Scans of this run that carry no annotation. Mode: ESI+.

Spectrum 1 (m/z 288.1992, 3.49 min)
+++ (>33%): 159.0667 / 168.0800 / 172.0777 / 184.0753 / 199.0934 / 270.1830 / 272.1601 / 286.1895. ++ (8-33%): 110.1018 / 115.0521 / 145.0530 / 147.0671 / 158.0609 / 162.0563 / 173.0835 / 175.0564 / 177.1153 / 182.0956 / 183.0689 / 185.0644 / 186.0914 / 198.0883 / 206.1250 / 226.1176 / 240.1312 / 255.0953 / 258.1280 / 271.1925.

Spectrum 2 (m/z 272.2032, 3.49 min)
+++ (>33%): 159.0681 / 172.0750 / 184.0748 / 270.1842. ++ (8-33%): 85.0620 / 158.0609 / 168.0786 / 173.0789 / 185.0833 / 186.0869 / 198.0913. + (<8%): 120.9581 / 133.0518 / 160.0749 / 169.0898 / 170.0526 / 174.0748 / 175.0631 / 187.0977 / 199.1024 / 200.1111 / 206.0884 / 213.0274 / 233.0815 / 256.1598 / 269.9313.

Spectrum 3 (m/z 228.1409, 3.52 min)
+++ (>33%): 159.0711 / 168.0803 / 184.0744. ++ (8-33%): 172.0722 / 173.0806 / 175.0601 / 179.0635 / 180.0618 / 185.0777 / 186.0814 / 208.0506 / 226.0700.

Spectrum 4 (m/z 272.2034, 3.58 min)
+++ (>33%): 159.0667 / 270.1847 / 272.2014. ++ (8-33%): 172.0763 / 184.0723 / 185.0815. + (<8%): 130.0650 / 131.0520 / 144.0586 / 145.0529 / 147.0480 / 158.0586 / 160.0676 / 161.0722 / 168.0765 / 173.0751 / 174.0558 / 175.0512 / 186.0900 / 198.0919 / 199.0933 / 200.1019 / 206.1066 / 214.1172 / 215.1164 / 222.1285 / 230.1129 / 232.7797.

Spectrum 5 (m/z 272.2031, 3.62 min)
+++ (>33%): 159.0672 / 184.0757 / 272.2023. ++ (8-33%): 172.0744 / 173.0845 / 185.0809 / 270.1837. + (<8%): 116.9329 / 123.1125 / 144.0411 / 146.0601 / 155.0696 / 158.0926 / 160.0687 / 162.0605 / 168.0824 / 169.0785 / 174.0741 / 175.0630 / 176.0700 / 186.0848 / 189.0767 / 190.0421 / 198.0928 / 200.1196 / 212.1488 / 227.1343 / 240.1504.

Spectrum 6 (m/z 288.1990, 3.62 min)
+++ (>33%): 159.0663 / 172.0761 / 270.1876 / 286.1796 / 288.1954. ++ (8-33%): 145.0527 / 158.0605 / 160.0728 / 162.0576 / 175.0642 / 176.0678 / 184.0716 / 185.0749 / 188.0692 / 198.0901 / 199.0993 / 200.0798. + (<8%): 129.0817 / 144.0870 / 147.0710 / 161.0720 / 174.0840 / 182.9995 / 186.0674 / 187.0922 / 214.1169 / 232.0991 / 269.1812.

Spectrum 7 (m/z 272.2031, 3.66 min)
+++ (>33%): 159.0680 / 184.0766 / 270.1846 / 272.2017. ++ (8-33%): 160.0720 / 172.0761 / 185.0834 / 186.0917. + (<8%): 140.9824 / 144.0491 / 145.0492 / 146.0528 / 158.0609 / 161.8036 / 168.0843 / 170.0943 / 173.0810 / 174.0577 / 175.0635 / 176.0734 / 177.0397 / 189.0859 / 198.0920 / 199.0963 / 202.0455 / 212.1167 / 236.0984 / 256.1655.

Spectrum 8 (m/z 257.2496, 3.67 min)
+++ (>33%): 159.0677 / 175.0631. ++ (8-33%): 146.0607 / 147.0685 / 162.0560 / 172.0748 / 184.0749 / 186.0822 / 188.0707 / 198.0904. + (<8%): 77.0422 / 106.0663 / 130.0675 / 134.0610 / 158.0639 / 166.1026 / 171.0683 / 174.0542 / 176.0677 / 183.0656 / 185.0840 / 187.1799 / 200.0761 / 201.0771 / 202.0854 / 212.1074 / 214.0830 / 240.1412.

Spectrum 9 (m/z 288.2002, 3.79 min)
+++ (>33%): 159.0683 / 270.1855. ++ (8-33%): 158.0620 / 160.0731 / 172.0757 / 184.0759 / 198.0908 / 271.1886 / 286.1784. + (<8%): 161.0733 / 162.0552 / 173.0819 / 175.0590 / 176.0694 / 183.0664 / 185.0780 / 186.0831 / 188.0702 / 199.1004 / 200.1045 / 272.1848.

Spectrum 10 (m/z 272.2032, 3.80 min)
+++ (>33%): 270.1869 / 272.2014. ++ (8-33%): 159.0683 / 172.0754 / 184.0751 / 185.0807 / 186.0908. + (<8%): 81.0712 / 118.0661 / 158.0612 / 160.0732 / 161.0741 / 168.0850 / 169.0843 / 170.0548 / 173.0836 / 174.0826 / 175.0620 / 177.0437 / 183.0622 / 187.0952 / 188.0702 / 189.0768 / 198.0887 / 199.1021 / 200.0989 / 269.8444 / 270.0159.

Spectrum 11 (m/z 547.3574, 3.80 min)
+++ (>33%): 288.1936. ++ (8-33%): 260.1647 / 261.1649 / 270.1856 / 286.1782 / 287.1895 / 289.2010. + (<8%): 120.0413 / 148.9634 / 258.1379 / 258.2916 / 271.1874 / 272.1964 / 290.2051 / 305.0836 / 305.2012 / 357.9620 / 358.1188 / 379.1678 / 460.9604 / 531.7093.

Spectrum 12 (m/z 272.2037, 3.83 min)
+++ (>33%): 184.0731 / 270.1844 / 272.2017. ++ (8-33%): 159.0686 / 172.0751 / 185.0816. + (<8%): 118.0708 / 130.0646 / 140.1283 / 146.0603 / 147.1176 / 154.0633 / 158.0629 / 160.0680 / 161.0722 / 168.0866 / 169.0845 / 170.0966 / 173.0791 / 174.0883 / 175.0578 / 183.0687 / 186.0865 / 189.0419 / 189.8578 / 198.0905 / 199.0995 / 200.1109.

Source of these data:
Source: Pseudomonas aeruginosa
MS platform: microTOF LC
Preparation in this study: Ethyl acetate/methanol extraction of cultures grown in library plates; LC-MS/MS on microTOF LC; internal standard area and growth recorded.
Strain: PA14
Extract: ethyl acetate/methanol
Genotype: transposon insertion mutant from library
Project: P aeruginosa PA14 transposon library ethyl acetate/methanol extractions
